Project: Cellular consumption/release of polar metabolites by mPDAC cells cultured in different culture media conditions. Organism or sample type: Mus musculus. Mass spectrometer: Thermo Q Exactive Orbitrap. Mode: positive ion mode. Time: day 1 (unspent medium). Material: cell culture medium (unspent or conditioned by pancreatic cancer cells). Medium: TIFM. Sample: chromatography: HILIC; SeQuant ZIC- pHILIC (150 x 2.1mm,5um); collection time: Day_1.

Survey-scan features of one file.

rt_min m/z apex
9.33 74.060 2.2e6
9.33 83.061 1.7e6
9.33 115.089 1.6e6
9.35 156.077 2.5e8
9.35 162.097 6.9e7
9.35 102.055 3.3e6
9.35 110.072 2.6e6
9.35 178.059 1.9e6
9.37 161.094 2.3e6
9.37 336.088 2.1e6
9.37 157.074 2.0e6
9.39 180.087 1.0e6
9.41 124.071 5.8e6
9.41 159.498 2.8e6
9.43 132.071 2.7e7
9.43 90.055 1.9e7
9.43 132.061 1.8e7
9.45 258.111 2.5e8
9.45 132.069 1.4e7
9.45 266.138 9.0e6
9.45 362.085 4.3e6
9.45 72.056 3.7e6
9.45 361.088 1.2e6
9.47 132.089 1.4e7
9.47 280.093 5.9e6
9.47 284.107 3.7e6
9.47 335.031 2.2e6
9.47 250.891 1.5e6
9.47 81.045 1.5e6
9.47 98.002 1.0e6
9.49 638.002 3.3e6
9.49 350.413 1.9e6
9.49 271.377 1.8e6
9.49 125.920 1.2e6
9.49 86.420 1.2e6
9.49 115.992 1.1e6
9.49 395.814 1.1e6
9.49 301.172 1.0e6
9.51 132.081 4.7e7
9.51 132.091 2.4e7
9.51 132.064 2.0e7
9.51 132.057 8.5e6
9.51 389.180 5.1e6
9.51 159.495 4.6e6
9.51 72.056 4.5e6
9.51 87.079 4.4e6
9.51 260.115 3.6e6
9.51 294.445 1.9e6
9.51 159.438 1.8e6
9.51 216.327 1.8e6
9.51 98.839 1.8e6
9.51 283.111 1.7e6
9.51 245.196 1.7e6
9.51 197.556 1.7e6
9.51 92.482 1.6e6
9.51 184.731 1.5e6
9.51 97.533 1.5e6
9.51 237.907 1.5e6
9.51 224.279 1.4e6
9.51 88.784 1.3e6
9.51 85.197 1.3e6
9.51 121.901 1.2e6
9.51 74.232 1.2e6
9.51 93.455 1.1e6
9.53 132.082 5.5e7
9.53 132.072 5.4e7
9.53 132.054 8.2e6
9.53 132.099 7.9e6
9.53 294.449 1.9e6
9.53 165.625 1.7e6
9.53 158.611 1.5e6
9.53 94.786 1.5e6
9.53 90.042 1.4e6
9.53 206.286 1.3e6
9.53 74.235 1.3e6
9.53 109.254 1.2e6
9.53 341.043 1.2e6
9.53 99.431 1.0e6
9.53 85.202 1.0e6
9.55 159.553 2.3e6
9.55 662.500 2.3e6
9.55 350.418 1.9e6
9.55 211.765 1.5e6
9.55 221.040 1.4e6
9.55 74.852 1.4e6
9.55 384.581 1.3e6
9.55 287.217 1.3e6
9.55 463.711 1.2e6
9.55 506.440 1.2e6
9.55 72.699 1.1e6
9.55 77.766 1.1e6
9.57 132.077 7.0e9
9.57 263.147 8.2e7
9.57 424.004 4.4e6
9.57 637.977 3.4e6
9.57 188.444 3.2e6
9.57 159.435 2.0e6
9.57 464.043 2.0e6
9.57 250.888 2.0e6
9.57 586.858 1.9e6
9.57 523.469 1.8e6
9.57 264.144 1.7e6
9.57 146.713 1.5e6
9.57 206.276 1.5e6
9.57 384.586 1.5e6
9.57 104.427 1.4e6
9.57 107.608 1.4e6
9.57 85.261 1.3e6
9.57 93.019 1.2e6
9.57 119.328 1.2e6
9.57 82.647 1.2e6
9.57 108.151 1.2e6
9.57 81.207 1.1e6
9.57 74.540 1.1e6
9.57 79.115 1.1e6
9.59 133.074 6.7e7
9.59 159.492 3.3e6
9.59 523.458 2.5e6
9.59 753.796 2.4e6
9.59 232.649 1.6e6
9.59 261.083 1.6e6
9.59 119.962 1.6e6
9.59 256.785 1.5e6
9.59 411.561 1.5e6
9.59 184.731 1.4e6
9.59 301.951 1.4e6
9.59 192.272 1.4e6
9.59 179.950 1.3e6
9.59 115.018 1.3e6
9.59 125.920 1.3e6
9.59 89.217 1.2e6
9.59 85.216 1.1e6
9.59 98.831 1.1e6
9.59 87.603 1.1e6
9.59 205.905 1.0e6
9.60 132.073 5.2e7
9.60 132.072 4.9e7
9.60 132.089 1.1e7
9.60 865.328 2.5e6
9.60 312.400 1.6e6
9.60 256.781 1.5e6
9.60 360.173 1.2e6
9.62 271.359 1.4e6
9.62 109.809 1.3e6
9.62 201.665 1.1e6
9.62 320.608 1.1e6
9.64 90.055 7.5e7
9.64 753.784 2.1e6
9.64 98.824 1.4e6
9.64 395.814 1.2e6
9.66 553.798 2.0e6
9.66 131.082 1.4e6
9.66 264.964 1.1e6
9.68 93.065 4.5e6
9.68 157.081 1.9e6
9.68 437.017 1.0e6
9.70 198.098 1.6e6
9.72 72.056 2.0e6
9.74 169.059 5.5e6
9.76 348.071 3.1e6
9.76 174.076 1.7e6
9.80 132.099 1.5e6
9.82 147.077 8.1e8
9.82 135.067 5.4e7
9.82 152.087 2.0e6
9.82 130.055 1.8e6
9.82 152.099 1.4e6
9.82 358.105 1.0e6
9.84 84.045 6.0e6
9.84 101.071 2.5e6
9.84 130.045 2.0e6
9.84 293.146 1.3e6
9.84 130.044 1.2e6
9.86 152.094 2.9e8
9.86 148.074 6.0e6
9.86 147.070 5.7e6
9.86 147.072 4.6e6
9.86 147.068 3.1e6
9.86 153.091 2.0e6
9.86 147.059 1.5e6
9.88 130.050 2.9e8
9.88 148.080 4.7e7
9.88 171.077 1.3e7
9.88 151.090 9.1e6
9.88 147.083 6.1e6
9.88 147.071 5.7e6
9.88 134.064 2.0e6
9.88 147.095 1.8e6
9.88 110.027 1.6e6
9.88 685.187 1.5e6
9.88 147.063 1.3e6
9.90 129.026 1.3e7
9.90 143.049 6.1e6
9.90 176.094 3.6e6
9.90 147.061 2.3e6
9.90 152.100 2.0e6
9.90 88.058 1.8e6
9.90 157.098 1.0e6
9.92 251.037 2.8e6
9.92 154.098 1.9e6
